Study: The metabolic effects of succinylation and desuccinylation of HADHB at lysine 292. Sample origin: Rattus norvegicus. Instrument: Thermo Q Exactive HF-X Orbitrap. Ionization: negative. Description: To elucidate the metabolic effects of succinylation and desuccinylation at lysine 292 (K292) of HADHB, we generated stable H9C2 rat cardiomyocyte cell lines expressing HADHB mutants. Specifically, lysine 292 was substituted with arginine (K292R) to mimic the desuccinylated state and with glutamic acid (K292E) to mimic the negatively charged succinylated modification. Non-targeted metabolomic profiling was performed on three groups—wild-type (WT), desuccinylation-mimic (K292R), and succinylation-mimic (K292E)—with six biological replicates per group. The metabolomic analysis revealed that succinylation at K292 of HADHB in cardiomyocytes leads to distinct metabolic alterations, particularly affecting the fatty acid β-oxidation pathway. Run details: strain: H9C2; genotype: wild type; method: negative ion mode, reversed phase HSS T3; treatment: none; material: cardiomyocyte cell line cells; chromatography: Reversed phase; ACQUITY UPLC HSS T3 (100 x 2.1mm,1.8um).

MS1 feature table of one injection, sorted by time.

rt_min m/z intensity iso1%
7.80 571.112 1.3e6 40
7.80 188.094 1.1e6 -
7.80 93.000 1.0e6 -
7.80 158.046 1.0e6 -
7.80 143.035 9.1e5 -
7.80 161.082 8.1e5 -
7.80 252.100 7.8e5 -
7.80 173.082 7.2e5 -
7.80 212.094 7.0e5 -
7.80 105.045 6.7e5 -
7.80 149.046 6.6e5 -
7.80 169.051 6.2e5 -
7.80 264.100 5.4e5 -
7.80 174.077 5.0e5 -
7.80 96.008 4.9e5 -
7.80 156.055 4.8e5 -
7.80 187.073 4.8e5 -
7.80 146.071 4.5e5 -
7.81 790.547 6.1e5 -
7.83 340.285 1.7e6 22
7.83 407.248 1.7e6 36
7.83 313.237 1.5e6 -
7.83 368.317 1.2e6 -
7.83 322.274 5.9e5 -
7.85 331.263 4.9e6 25
7.85 242.176 1.1e6 -
7.85 157.122 6.8e5 -
7.85 381.336 6.7e5 -
7.85 441.322 6.3e5 -
7.86 119.034 5.3e6 -
7.86 90.009 4.6e6 -
7.86 116.024 2.0e6 -
7.86 104.024 1.4e6 -
7.86 93.008 1.2e6 -
7.86 120.019 9.5e5 -
7.87 303.232 3.2e6 24
7.87 411.150 1.9e6 -
7.88 295.228 1.8e6 -
7.88 293.248 1.7e6 -
7.88 313.274 1.1e6 -
7.88 382.241 5.6e5 -
7.90 446.331 3.1e6 29
7.90 269.211 2.1e6 -
7.90 309.243 1.8e6 -
7.90 381.229 1.6e6 -
7.90 395.261 6.5e5 -
7.91 390.268 4.8e6 -
7.91 157.051 4.3e6 -
7.91 118.040 3.3e6 -
7.91 186.077 3.2e6 -
7.91 171.067 3.1e6 -
7.91 121.051 2.6e6 -
7.91 198.078 2.5e6 -
7.91 132.055 2.2e6 -
7.91 323.258 2.1e6 -
7.91 225.089 2.1e6 -
7.91 159.067 1.6e6 -
7.91 210.077 1.4e6 -
7.91 134.035 1.3e6 -
7.91 184.062 1.3e6 -
7.91 354.246 1.3e6 -
7.91 183.067 1.3e6 -
7.91 158.046 1.2e6 -
7.91 196.062 1.2e6 -
7.91 161.082 1.1e6 -
7.91 148.051 1.1e6 -
7.91 448.273 1.1e6 -
7.91 239.105 1.0e6 -
7.91 227.104 1.0e6 -
7.91 182.046 8.5e5 -
7.91 329.268 7.7e5 -
7.91 449.267 7.6e5 -
7.91 148.062 7.3e5 -
7.91 175.061 7.1e5 -
7.91 108.039 6.5e5 -
7.91 185.082 6.4e5 -
7.91 798.530 6.2e5 -
7.91 383.352 6.0e5 -
7.91 159.030 5.3e5 -
7.92 106.980 6.1e6 -
7.92 152.001 2.7e6 -
7.92 474.360 2.4e6 29
7.92 355.158 1.9e6 -
7.92 339.289 1.7e6 -
7.92 769.502 1.2e6 -
7.92 293.207 7.9e5 -
7.92 794.500 7.8e5 -
7.92 723.128 7.7e5 -
7.92 406.244 7.6e5 -
7.92 200.093 7.4e5 -
7.92 199.073 7.0e5 -
7.92 398.310 6.0e5 -
7.92 173.046 5.9e5 -
7.92 416.284 5.4e5 -
7.92 722.127 5.3e5 -
7.93 315.253 2.6e6 21
7.93 291.210 2.3e6 -
7.93 337.275 2.2e6 31
7.93 472.346 1.3e6 -
7.93 356.263 1.3e6 -
7.93 301.015 1.1e6 -
7.93 369.302 8.1e5 -
7.93 353.215 8.1e5 -
7.93 270.251 6.3e5 -
7.93 602.479 5.9e5 -
7.93 340.288 5.1e5 -
7.95 611.526 1.4e6 -
7.95 354.300 1.2e6 -
7.95 351.249 1.0e6 -
7.95 367.284 4.7e5 -
7.96 149.009 3.1e6 -
7.96 793.169 1.5e6 74
7.96 373.296 1.5e6 -
7.96 344.242 1.5e6 -
7.96 572.479 1.2e6 -
7.96 415.307 9.5e5 -
7.96 167.037 9.4e5 -
7.96 301.237 7.9e5 -
7.97 355.284 2.6e6 22
7.97 373.044 2.2e6 36
7.97 297.047 2.1e6 -
7.97 490.280 1.8e6 -
7.97 166.040 1.2e6 -
7.97 413.283 1.2e6 -
7.97 719.485 9.2e5 -
7.99 341.270 1.3e6 -
7.99 371.064 1.2e6 -
7.99 319.265 7.7e5 -
7.99 310.221 6.4e5 -
7.99 144.991 6.0e5 -
7.99 447.062 6.0e5 -
7.99 384.258 5.6e5 -
7.99 324.235 5.5e5 -
7.99 253.217 5.2e5 -
8.00 317.224 2.4e6 -
8.00 319.222 8.9e5 -
8.00 363.185 7.3e5 -
8.00 283.111 6.9e5 -
8.00 351.289 5.0e5 -
8.01 327.254 2.4e6 -
8.02 351.185 3.0e6 32
8.02 87.008 2.0e6 -
8.02 346.285 7.5e5 -
8.04 286.220 4.2e6 15
8.04 386.272 2.9e6 18
8.04 182.988 1.9e6 -
8.04 399.311 9.8e5 -
8.04 375.265 7.4e5 -
8.04 370.241 4.7e5 -
8.05 186.077 5.9e6 -
8.05 132.055 5.6e6 -
8.05 172.062 5.5e6 -
8.05 171.067 4.9e6 9
8.05 147.067 4.4e6 -
8.05 213.089 4.3e6 -
8.05 159.067 4.0e6 -
8.05 121.051 3.5e6 -
8.05 116.024 3.1e6 -
8.05 198.078 2.9e6 -
8.05 225.089 2.3e6 -
8.05 184.062 2.2e6 -
8.05 158.046 2.0e6 -
8.05 117.019 1.8e6 -
8.05 122.035 1.8e6 -
8.05 188.094 1.7e6 -
8.05 173.082 1.7e6 -
8.05 196.062 1.7e6 -
8.05 212.094 1.7e6 -
8.05 144.056 1.6e6 -
8.05 183.066 1.6e6 -
8.05 252.100 1.6e6 -
8.05 143.035 1.6e6 -
8.05 104.024 1.6e6 -
8.05 210.077 1.5e6 -
8.05 200.094 1.4e6 -
8.05 211.073 1.4e6 -
8.05 169.051 1.3e6 -
8.05 105.045 1.3e6 -
8.05 148.051 1.3e6 -
8.05 161.082 1.3e6 -
8.05 239.105 1.3e6 -
8.05 173.046 1.2e6 -
8.05 185.082 1.2e6 -
8.05 174.077 1.2e6 -
8.05 146.071 1.1e6 -
8.05 227.104 1.1e6 -
8.05 199.073 1.0e6 -
8.05 156.055 9.8e5 -
8.05 264.099 9.6e5 -
8.05 320.269 9.5e5 -
8.05 136.050 9.4e5 -
8.05 148.062 8.9e5 -
8.05 159.030 8.8e5 -
8.05 142.040 8.4e5 -
8.05 82.029 8.1e5 -
8.05 223.073 8.1e5 -
8.05 160.062 8.1e5 -
8.05 95.024 7.4e5 -
8.05 120.019 7.4e5 -
8.05 147.030 7.2e5 -
8.05 202.073 7.2e5 -
8.05 214.073 7.1e5 -
8.05 187.062 7.0e5 -
8.05 162.066 6.6e5 -
8.05 224.093 6.6e5 -
8.05 201.089 6.6e5 -
8.05 266.116 6.5e5 -
8.05 187.073 6.2e5 -
8.05 170.046 6.1e5 -
8.05 251.105 6.1e5 -
8.05 146.035 6.1e5 -
8.05 178.061 6.1e5 -
8.05 177.078 5.9e5 -
8.05 134.071 5.8e5 -
8.05 164.045 5.8e5 -
8.05 150.066 5.6e5 -
8.05 146.047 5.6e5 -
8.05 162.077 5.4e5 -
8.05 134.059 5.2e5 -
8.05 200.057 5.1e5 -
8.05 197.082 5.0e5 -
8.05 158.071 4.7e5 -
8.05 110.035 4.7e5 -
8.05 150.030 4.6e5 -
8.06 89.023 6.3e6 -
8.06 128.034 5.5e6 -
8.06 92.024 5.2e6 -
8.06 118.040 5.0e6 -
8.06 84.008 4.9e6 -
8.06 120.056 4.8e6 7
8.06 90.009 4.2e6 -
8.06 205.073 2.8e6 -
8.06 134.035 2.7e6 -
8.06 91.029 2.6e6 -
8.06 363.326 2.4e6 27
8.06 124.051 2.2e6 -
8.06 163.061 2.1e6 -
8.06 121.028 1.8e6 -
8.06 108.019 1.6e6 -
8.06 93.008 1.6e6 -
8.06 135.030 1.6e6 -
8.06 112.051 1.5e6 -
8.06 114.055 1.5e6 -
8.06 115.039 1.4e6 -
8.06 171.138 1.3e6 -
8.06 101.023 1.2e6 -
8.06 118.050 1.2e6 -
8.06 129.055 1.2e6 -
8.06 175.061 9.7e5 -
8.06 161.045 8.8e5 -
8.06 94.004 8.4e5 -
8.06 111.019 8.2e5 -
8.06 138.019 8.0e5 -
8.06 171.102 7.6e5 -
8.06 123.055 7.0e5 -
8.06 233.154 5.5e5 -
8.06 99.019 5.2e5 -
8.06 96.008 5.1e5 -
8.06 284.268 4.7e5 -
8.07 183.004 9.3e5 -
8.07 411.150 5.7e5 -
8.07 141.016 5.5e5 -
8.09 613.541 4.8e6 50
8.09 639.557 1.8e6 45
8.09 149.046 9.1e5 -
8.11 301.238 5.7e5 -
8.13 83.025 4.4e6 -
8.13 106.031 9.5e5 -
8.14 511.472 2.9e6 -
8.14 312.298 8.6e5 -
8.14 413.283 6.4e5 -
8.14 544.449 5.5e5 -
8.15 421.368 9.2e5 -
8.15 770.500 5.0e5 -
8.15 400.250 4.9e5 -
8.16 93.008 8.8e5 -
8.16 454.275 5.2e5 -
8.16 173.065 4.8e5 -
8.16 238.084 4.7e5 -
8.19 685.501 9.2e5 48
8.19 841.505 8.8e5 -
8.19 823.545 5.0e5 -
8.19 798.530 4.7e5 -
8.20 843.513 8.2e5 -
8.20 867.512 7.2e5 54
8.20 822.532 6.7e5 -
8.20 818.507 5.5e5 -
8.20 788.524 5.0e5 -
8.20 778.576 4.9e5 -
8.22 772.525 2.9e6 -
8.22 464.314 2.2e6 -
8.22 600.514 1.0e6 46
8.22 762.515 7.6e5 -
8.22 378.223 7.0e5 -
8.22 367.230 6.5e5 -
8.22 407.297 5.2e5 -
8.22 761.533 5.0e5 -
8.23 774.545 4.2e6 -
8.23 323.258 2.8e6 22
8.23 751.548 2.7e6 -
8.23 720.495 2.2e6 51
8.23 613.543 1.7e6 -
8.23 480.311 1.1e6 -
8.23 742.539 9.6e5 -
8.23 792.557 6.7e5 -
8.23 842.501 4.8e5 -
8.24 119.034 4.3e6 -
8.24 166.017 1.8e6 -
8.24 114.055 6.2e5 -
8.24 768.552 5.3e5 -
8.24 702.546 4.9e5 -
8.25 764.517 8.5e5 -
8.25 372.276 8.2e5 -
8.25 419.329 6.4e5 -
8.25 734.513 4.6e5 -
8.27 351.288 4.4e6 27
8.27 307.299 2.3e6 21
8.27 627.558 2.0e6 35
8.27 639.557 1.8e6 40
8.27 776.553 1.7e6 51
8.27 726.544 1.1e6 -
8.27 736.529 1.1e6 -
8.27 339.289 6.5e5 -
8.28 752.557 1.3e6 -
8.28 767.550 9.8e5 -
8.28 716.525 8.0e5 53
8.28 698.516 7.2e5 -
8.28 325.273 5.4e5 -
8.28 740.523 4.5e5 -
8.29 790.537 1.2e6 -
8.29 701.537 6.0e5 -
8.31 703.217 2.5e6 46
8.32 90.009 6.6e6 -
8.32 172.062 5.2e6 -
8.32 118.040 5.1e6 -
8.32 133.051 4.5e6 -
8.32 116.024 4.1e6 -
8.32 92.024 3.4e6 -
8.32 213.089 3.1e6 -
8.32 91.029 2.4e6 -
8.32 196.062 1.5e6 -
8.32 155.035 1.4e6 -
8.32 108.019 1.4e6 -
8.32 143.035 1.3e6 -
8.32 169.051 1.2e6 -
8.32 182.046 1.2e6 -
8.32 104.025 1.1e6 -
8.32 112.051 1.0e6 -
8.32 333.280 7.0e5 -
8.33 427.298 4.0e6 25
8.33 296.258 3.0e6 19
8.33 727.269 8.0e5 -
8.34 295.263 5.7e6 -
8.34 338.251 2.8e6 19
8.34 384.258 1.1e6 -
8.34 353.304 5.2e5 -
8.36 425.201 1.5e6 28
8.36 147.084 9.6e5 -
8.37 307.265 1.5e6 20
8.38 119.034 5.2e6 -
8.38 84.008 2.0e6 -
8.38 93.008 1.3e6 -
8.38 108.038 1.0e6 -
8.40 430.331 5.2e5 -
8.40 680.509 4.7e5 68
8.41 570.467 1.5e6 -
8.41 365.304 5.0e5 -
8.42 130.040 6.7e6 -
8.42 157.051 5.3e6 -
8.42 172.062 4.4e6 -
8.42 90.009 4.1e6 -
8.42 118.040 4.1e6 -
8.42 132.055 3.8e6 -
8.42 121.051 2.8e6 -
8.42 213.089 2.5e6 -
8.42 116.024 2.4e6 -
8.42 134.035 2.3e6 -
8.42 107.024 1.6e6 -
8.42 184.062 1.6e6 -
8.42 106.047 1.5e6 -
8.42 122.035 1.5e6 -
8.42 158.046 1.5e6 -
8.42 155.035 1.4e6 -
8.42 143.035 1.2e6 -
8.42 196.062 1.2e6 -
8.42 135.030 1.1e6 -
8.42 211.073 1.0e6 -
8.42 120.019 8.6e5 -
8.42 169.051 8.6e5 -
8.42 182.046 8.0e5 -
8.42 148.062 7.5e5 -
8.42 223.073 6.5e5 -
8.42 264.099 6.4e5 -
8.42 147.030 6.0e5 -
8.42 146.047 4.6e5 -
8.43 91.020 1.8e6 -
8.43 159.030 7.1e5 -
8.43 134.059 6.6e5 -
8.43 150.030 5.8e5 -
8.43 95.024 4.7e5 -
